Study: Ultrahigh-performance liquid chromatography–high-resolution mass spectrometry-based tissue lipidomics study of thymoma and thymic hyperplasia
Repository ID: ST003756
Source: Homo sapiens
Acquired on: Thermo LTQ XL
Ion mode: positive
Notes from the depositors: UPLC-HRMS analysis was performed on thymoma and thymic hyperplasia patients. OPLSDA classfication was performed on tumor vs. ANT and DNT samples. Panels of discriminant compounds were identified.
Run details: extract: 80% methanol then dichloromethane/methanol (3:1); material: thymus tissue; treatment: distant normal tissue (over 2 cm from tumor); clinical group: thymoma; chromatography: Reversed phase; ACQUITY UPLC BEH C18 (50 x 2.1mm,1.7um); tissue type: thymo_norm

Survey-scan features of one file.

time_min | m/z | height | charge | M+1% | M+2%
0.40 | 102.129 | 3.2e3 | - | - | -
0.42 | 402.392 | 4.1e3 | - | - | -
0.49 | 533.320 | 5.9e3 | - | - | -
0.49 | 592.369 | 5.9e3 | - | - | -
0.51 | 120.101 | 4.1e4 | - | - | -
0.51 | 202.180 | 3.4e4 | - | - | -
0.51 | 148.096 | 2.4e4 | - | - | -
0.51 | 608.381 | 1.7e4 | - | - | -
0.51 | 652.407 | 8.5e3 | - | - | -
0.51 | 129.102 | 7.0e3 | - | - | -
0.53 | 520.330 | 6.2e4 | 1 | 23 | -
0.53 | 357.137 | 6.2e4 | 1 | 12 | -
0.53 | 126.021 | 3.8e4 | - | - | -
0.53 | 564.356 | 3.2e4 | 1 | 23 | -
0.53 | 137.070 | 3.2e4 | - | - | -
0.53 | 166.122 | 3.1e4 | - | - | -
0.53 | 284.206 | 2.2e4 | - | - | -
0.53 | 127.072 | 1.8e4 | - | - | -
0.53 | 240.180 | 1.6e4 | - | - | -
0.53 | 194.138 | 1.2e4 | - | - | -
0.53 | 525.285 | 1.1e4 | - | - | -
0.53 | 155.154 | 1.1e4 | - | - | -
0.53 | 122.081 | 1.0e4 | - | - | -
0.53 | 481.687 | 1.0e4 | - | - | -
0.53 | 358.199 | 8.6e3 | - | - | -
0.53 | 218.138 | 7.9e3 | - | - | -
0.53 | 446.885 | 7.2e3 | - | - | -
0.53 | 181.097 | 6.7e3 | - | - | -
0.53 | 216.063 | 6.4e3 | - | - | -
0.53 | 527.710 | 5.9e3 | - | - | -
0.54 | 195.122 | 6.0e4 | - | - | -
0.54 | 217.105 | 5.9e4 | - | - | -
0.54 | 393.208 | 5.7e4 | 1 | 8 | -
0.54 | 324.206 | 5.2e4 | 1 | 13 | -
0.54 | 321.181 | 4.6e4 | - | - | -
0.54 | 147.076 | 3.0e4 | - | - | -
0.54 | 199.990 | 2.8e4 | - | - | -
0.54 | 409.187 | 2.4e4 | - | - | -
0.54 | 175.001 | 2.3e4 | - | - | -
0.54 | 196.861 | 2.0e4 | - | - | -
0.54 | 275.233 | 1.7e4 | - | - | -
0.54 | 481.259 | 1.4e4 | - | - | -
0.54 | 173.078 | 1.2e4 | - | - | -
0.54 | 350.289 | 1.2e4 | - | - | -
0.54 | 172.094 | 1.2e4 | - | - | -
0.54 | 310.912 | 1.1e4 | - | - | -
0.54 | 182.081 | 1.0e4 | - | - | -
0.54 | 283.175 | 1.0e4 | - | - | -
0.54 | 345.271 | 8.1e3 | - | - | -
0.54 | 254.165 | 7.5e3 | - | - | -
0.54 | 636.395 | 6.7e3 | - | - | -
0.54 | 172.169 | 6.3e3 | - | - | -
0.54 | 212.118 | 6.1e3 | - | - | -
0.54 | 416.283 | 5.2e3 | - | - | -
0.54 | 532.697 | 4.7e3 | - | - | -
0.56 | 409.182 | 6.3e4 | 1 | 15 | -
0.56 | 321.130 | 6.0e4 | - | - | -
0.56 | 277.104 | 3.8e4 | - | - | -
0.56 | 453.207 | 3.3e4 | - | - | -
0.56 | 289.248 | 2.9e4 | - | - | -
0.56 | 302.280 | 2.9e4 | - | - | -
0.56 | 279.204 | 2.2e4 | - | - | -
0.56 | 497.233 | 2.2e4 | - | - | -
0.56 | 437.233 | 1.9e4 | - | - | -
0.56 | 127.122 | 1.8e4 | - | - | -
0.56 | 295.178 | 1.6e4 | - | - | -
0.56 | 212.149 | 1.6e4 | - | - | -
0.56 | 229.191 | 1.6e4 | - | - | -
0.56 | 541.259 | 1.1e4 | - | - | -
0.56 | 234.206 | 1.1e4 | - | - | -
0.56 | 232.191 | 1.0e4 | - | - | -
0.56 | 133.097 | 9.6e3 | - | - | -
0.56 | 497.241 | 9.0e3 | - | - | -
0.56 | 212.164 | 8.2e3 | - | - | -
0.56 | 275.212 | 7.5e3 | - | - | -
0.56 | 193.143 | 7.1e3 | - | - | -
0.57 | 166.086 | 6.2e4 | - | - | -
0.57 | 530.231 | 4.9e4 | - | - | -
0.57 | 273.167 | 4.4e4 | - | - | -
0.57 | 259.238 | 3.5e4 | - | - | -
0.57 | 250.177 | 3.2e4 | - | - | -
0.57 | 439.189 | 3.2e4 | 1 | 20 | -
0.57 | 284.269 | 3.1e4 | - | - | -
0.57 | 541.211 | 3.0e4 | 1 | 55 | -
0.57 | 251.185 | 2.4e4 | - | - | -
0.57 | 516.328 | 2.2e4 | - | - | -
0.57 | 175.119 | 2.2e4 | - | - | -
0.57 | 101.078 | 2.2e4 | - | - | -
0.57 | 172.133 | 1.8e4 | - | - | -
0.57 | 566.269 | 1.6e4 | - | - | -
0.57 | 120.065 | 1.6e4 | - | - | -
0.57 | 148.060 | 1.5e4 | - | - | -
0.57 | 186.148 | 1.5e4 | - | - | -
0.57 | 328.232 | 1.5e4 | - | - | -
0.57 | 158.117 | 1.4e4 | - | - | -
0.57 | 112.086 | 1.2e4 | - | - | -
0.57 | 233.078 | 1.1e4 | - | - | -
0.57 | 190.911 | 1.1e4 | - | - | -
0.57 | 210.170 | 1.1e4 | - | - | -
0.57 | 526.275 | 9.5e3 | - | - | -
